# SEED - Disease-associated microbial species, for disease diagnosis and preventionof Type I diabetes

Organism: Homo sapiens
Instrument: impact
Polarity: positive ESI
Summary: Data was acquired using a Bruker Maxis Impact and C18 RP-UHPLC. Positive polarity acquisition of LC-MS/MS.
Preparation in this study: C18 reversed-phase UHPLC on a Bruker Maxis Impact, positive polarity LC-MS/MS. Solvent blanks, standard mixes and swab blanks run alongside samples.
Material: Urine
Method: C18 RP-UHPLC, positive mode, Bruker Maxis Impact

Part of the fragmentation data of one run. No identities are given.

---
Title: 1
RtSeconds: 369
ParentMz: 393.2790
ms2:
  81.074: 2
  93.074: 2
  105.039: 3
  105.076: 2
  107.092: 2
  109.105: 2
  131.092: 3
  133.105: 2
  134.070: 2
  145.107: 3
  149.103: 2
  159.123: 2
  197.025: 2
  229.083: 3
  247.100: 3
  261.112: 3
  337.223: 2
  353.218: 2
  355.229: 6
  373.246: 6
  391.263: 16
  393.280: 100

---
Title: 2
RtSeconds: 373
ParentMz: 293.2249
ms2:
  81.074: 18
  91.060: 11
  93.074: 21
  95.053: 39
  95.088: 13
  105.072: 13
  107.054: 13
  107.091: 10
  109.105: 14
  119.091: 12
  121.071: 12
  121.106: 18
  133.108: 11
  135.088: 11
  145.108: 11
  149.103: 15
  151.119: 100
  152.122: 13
  163.119: 17
  165.137: 10
  177.134: 11
  293.225: 42

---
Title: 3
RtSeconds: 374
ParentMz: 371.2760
ms2:
  81.074: 7
  93.075: 6
  107.090: 4
  109.105: 6
  121.070: 100
  121.106: 6
  122.075: 7
  133.106: 4
  135.086: 8
  135.122: 9
  145.107: 6
  147.087: 26
  147.122: 4
  149.065: 8
  151.118: 5
  159.089: 5
  161.104: 11
  161.141: 6
  173.104: 11
  179.152: 8
  201.174: 6
  369.276: 7

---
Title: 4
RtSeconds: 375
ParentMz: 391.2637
ms2:
  81.073: 3
  95.090: 2
  105.075: 3
  109.106: 2
  119.091: 2
  133.106: 3
  135.122: 4
  145.109: 3
  149.068: 4
  161.142: 2
  189.096: 2
  215.070: 4
  233.083: 3
  245.083: 3
  247.097: 3
  261.113: 3
  263.093: 3
  349.186: 3
  371.232: 2
  389.206: 3
  389.256: 7
  391.263: 100

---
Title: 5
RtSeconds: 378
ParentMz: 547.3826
ms2:
  119.092: 3
  121.108: 3
  147.122: 3
  159.126: 3
  184.084: 3
  233.090: 4
  261.158: 5
  279.170: 4
  281.187: 3
  289.193: 3
  291.208: 2
  323.202: 2
  337.122: 16
  337.250: 3
  338.122: 4
  374.319: 3
  527.352: 3
  529.375: 3
  531.388: 3
  544.357: 8
  545.375: 84
  547.386: 100

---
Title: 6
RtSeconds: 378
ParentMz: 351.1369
ms2:
  67.057: 4
  81.074: 9
  93.073: 4
  95.091: 5
  107.090: 6
  109.106: 5
  119.090: 5
  121.108: 5
  131.092: 4
  133.108: 6
  135.123: 6
  145.108: 5
  147.122: 5
  149.102: 4
  259.097: 4
  277.147: 4
  311.203: 5
  329.215: 4
  331.279: 5
  349.215: 4
  349.248: 6
  351.137: 100

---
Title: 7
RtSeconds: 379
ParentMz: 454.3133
ms2:
  95.090: 10
  105.072: 6
  109.106: 6
  117.076: 6
  123.123: 6
  133.107: 8
  135.123: 9
  137.138: 5
  147.123: 8
  155.019: 12
  159.123: 6
  161.141: 5
  165.098: 5
  257.259: 9
  282.293: 8
  313.288: 100
  314.290: 22
  405.183: 7
  451.290: 8
  452.291: 6
  452.408: 22
  454.308: 6

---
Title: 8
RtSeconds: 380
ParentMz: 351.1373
ms2:
  69.076: 4
  79.060: 4
  91.059: 4
  93.075: 4
  95.090: 4
  107.090: 5
  133.109: 5
  135.087: 3
  135.124: 4
  161.140: 5
  229.082: 4
  277.148: 4
  303.285: 4
  311.203: 6
  329.218: 3
  331.281: 4
  332.287: 4
  333.218: 5
  335.217: 3
  349.214: 5
  349.252: 4
  351.139: 100

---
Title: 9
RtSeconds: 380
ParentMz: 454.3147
ms2:
  81.073: 4
  95.090: 8
  98.988: 5
  109.107: 6
  123.121: 4
  133.108: 4
  135.120: 4
  147.124: 4
  149.141: 5
  155.018: 13
  159.123: 3
  161.140: 5
  239.247: 4
  257.261: 7
  282.295: 7
  313.290: 100
  314.293: 22
  369.211: 4
  451.289: 5
  451.327: 5
  452.346: 3
  452.410: 24

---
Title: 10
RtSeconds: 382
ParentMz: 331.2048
ms2:
  91.059: 5
  95.090: 10
  105.038: 28
  105.073: 4
  107.091: 5
  119.055: 31
  119.090: 6
  121.107: 5
  135.050: 23
  135.125: 6
  145.109: 4
  149.067: 100
  150.070: 12
  163.083: 42
  195.151: 4
  204.007: 8
  222.017: 14
  229.085: 4
  240.030: 8
  311.204: 6
  329.216: 6
  331.204: 19

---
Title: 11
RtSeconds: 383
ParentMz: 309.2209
ms2:
  93.074: 6
  95.093: 4
  105.039: 7
  105.076: 8
  107.088: 5
  121.105: 6
  123.051: 18
  133.107: 5
  135.086: 6
  145.107: 7
  161.139: 5
  163.036: 4
  165.099: 36
  165.136: 4
  179.116: 8
  193.133: 100
  194.137: 12
  215.035: 4
  215.071: 5
  222.020: 6
  307.172: 5
  307.237: 6

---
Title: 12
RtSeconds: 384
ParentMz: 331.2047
ms2:
  91.060: 10
  95.089: 9
  105.038: 29
  107.090: 7
  109.107: 6
  135.050: 29
  135.125: 10
  147.123: 8
  149.067: 100
  149.138: 11
  150.071: 8
  163.083: 15
  195.150: 6
  204.008: 13
  222.017: 19
  229.087: 7
  240.029: 12
  264.033: 14
  282.041: 19
  311.207: 17
  329.215: 16
  331.203: 59

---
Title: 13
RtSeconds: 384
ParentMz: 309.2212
ms2:
  81.036: 4
  81.074: 6
  95.090: 5
  105.038: 7
  107.091: 6
  109.106: 7
  119.091: 5
  121.107: 7
  123.050: 14
  133.107: 6
  135.123: 6
  149.068: 4
  165.100: 94
  166.103: 6
  179.117: 18
  181.134: 5
  193.132: 100
  194.136: 12
  222.017: 5
  240.031: 4
  263.215: 8
  307.168: 5

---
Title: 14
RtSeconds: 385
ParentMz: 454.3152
ms2:
  81.074: 2
  85.105: 3
  95.090: 4
  98.989: 4
  109.106: 3
  123.126: 2
  135.123: 3
  147.124: 3
  155.018: 12
  165.101: 3
  173.028: 2
  239.246: 2
  282.293: 17
  283.299: 4
  313.289: 100
  314.292: 22
  393.258: 2
  451.286: 2
  452.411: 5

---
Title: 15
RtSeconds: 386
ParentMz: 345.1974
ms2:
  105.038: 10
  163.083: 9
  233.070: 3
  289.133: 5
  343.241: 100
  345.197: 12

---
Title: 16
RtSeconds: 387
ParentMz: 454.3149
ms2:
  95.089: 3
  98.989: 4
  109.106: 3
  133.108: 2
  147.124: 2
  155.018: 6
  173.030: 3
  282.294: 18
  283.297: 4
  313.290: 100
  314.293: 27
  315.294: 3

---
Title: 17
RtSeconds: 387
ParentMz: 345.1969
ms2:
  105.038: 16
  163.083: 12
  233.069: 5
  289.132: 16
  343.241: 100
  345.196: 28

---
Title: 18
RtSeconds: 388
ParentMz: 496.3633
ms2:
  86.100: 5
  104.112: 27
  125.006: 8
  184.083: 100
  185.086: 6
  258.124: 3
  313.289: 6
  333.256: 3
  478.350: 5
  493.335: 4
  496.362: 20

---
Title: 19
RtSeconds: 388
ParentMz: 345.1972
ms2:
  105.039: 12
  163.084: 7
  289.131: 4
  343.241: 100
  345.196: 7

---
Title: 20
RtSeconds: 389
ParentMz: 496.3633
ms2:
  86.100: 5
  104.112: 28
  125.005: 5
  184.082: 100
  185.086: 7
  258.123: 4
  313.288: 6
  333.255: 4
  478.351: 6
  493.339: 4
  496.363: 21

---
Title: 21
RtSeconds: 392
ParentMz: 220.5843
ms2:
  56.971: 3
  77.042: 7
  81.074: 5
  91.056: 3
  93.072: 3
  95.053: 16
  105.039: 67
  106.041: 6
  117.007: 6
  128.992: 3
  159.040: 4
  161.000: 21
  179.011: 33
  197.023: 56
  199.058: 3
  199.073: 4
  203.071: 5
  215.034: 100
  216.040: 7
  217.088: 5

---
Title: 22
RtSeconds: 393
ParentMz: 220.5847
ms2:
  77.044: 8
  95.054: 22
  95.089: 8
  105.039: 94
  105.074: 7
  106.044: 5
  117.008: 8
  131.088: 6
  133.111: 5
  161.000: 30
  167.047: 6
  179.011: 48
  179.096: 7
  180.015: 5
  185.055: 6
  187.034: 5
  189.054: 7
  197.023: 69
  199.075: 6
  215.034: 100
  216.036: 7
  217.079: 5

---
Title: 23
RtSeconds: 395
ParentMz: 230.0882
ms2:
  77.042: 8
  95.053: 12
  105.040: 65
  106.043: 4
  117.007: 3
  161.001: 16
  166.002: 2
  179.011: 38
  180.015: 2
  197.023: 71
  198.026: 3
  215.033: 100
  216.039: 5

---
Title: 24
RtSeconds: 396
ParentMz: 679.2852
ms2:
  335.237: 3
  337.122: 100
  338.126: 22
  339.127: 3
  345.211: 3
  365.154: 63
  366.157: 16
  676.435: 6
  676.939: 4
  677.443: 4

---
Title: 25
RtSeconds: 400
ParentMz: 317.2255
ms2:
  105.039: 38
  106.042: 4
  109.105: 2
  149.068: 100
  150.071: 11
  215.036: 3
  317.227: 4

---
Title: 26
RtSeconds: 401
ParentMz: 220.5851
ms2:
  77.042: 7
  95.054: 8
  105.039: 73
  106.043: 5
  117.008: 3
  161.000: 18
  179.011: 38
  180.015: 3
  197.024: 61
  198.027: 3
  211.039: 2
  215.035: 100
  216.037: 8
  219.026: 2

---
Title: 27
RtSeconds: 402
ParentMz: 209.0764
ms2:
  56.967: 4
  77.043: 12
  95.055: 19
  97.106: 4
  105.040: 100
  105.075: 5
  106.044: 4
  117.010: 6
  137.036: 4
  149.067: 11
  155.046: 4
  161.000: 14
  179.012: 39
  183.046: 4
  193.054: 4
  197.023: 70
  199.076: 5
  202.030: 3
  203.069: 9

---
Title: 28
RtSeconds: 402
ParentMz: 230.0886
ms2:
  77.043: 7
  95.054: 11
  105.040: 73
  106.043: 3
  117.006: 2
  161.000: 20
  163.084: 2
  179.012: 40
  197.023: 69
  198.026: 2
  215.035: 100
  216.038: 4

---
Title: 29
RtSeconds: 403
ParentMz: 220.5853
ms2:
  56.970: 3
  77.044: 11
  95.054: 13
  105.040: 81
  106.043: 5
  117.005: 7
  150.994: 3
  161.000: 19
  163.084: 3
  179.012: 49
  197.023: 78
  198.025: 5
  199.055: 2
  215.034: 100
  216.038: 8
  217.085: 2

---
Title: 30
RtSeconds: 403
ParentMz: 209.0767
ms2:
  77.044: 5
  84.964: 4
  95.053: 18
  95.091: 4
  105.039: 100
  117.008: 3
  149.069: 14
  161.000: 18
  171.040: 4
  179.012: 38
  183.044: 5
  185.060: 6
  189.055: 6
  197.023: 54
  203.068: 8
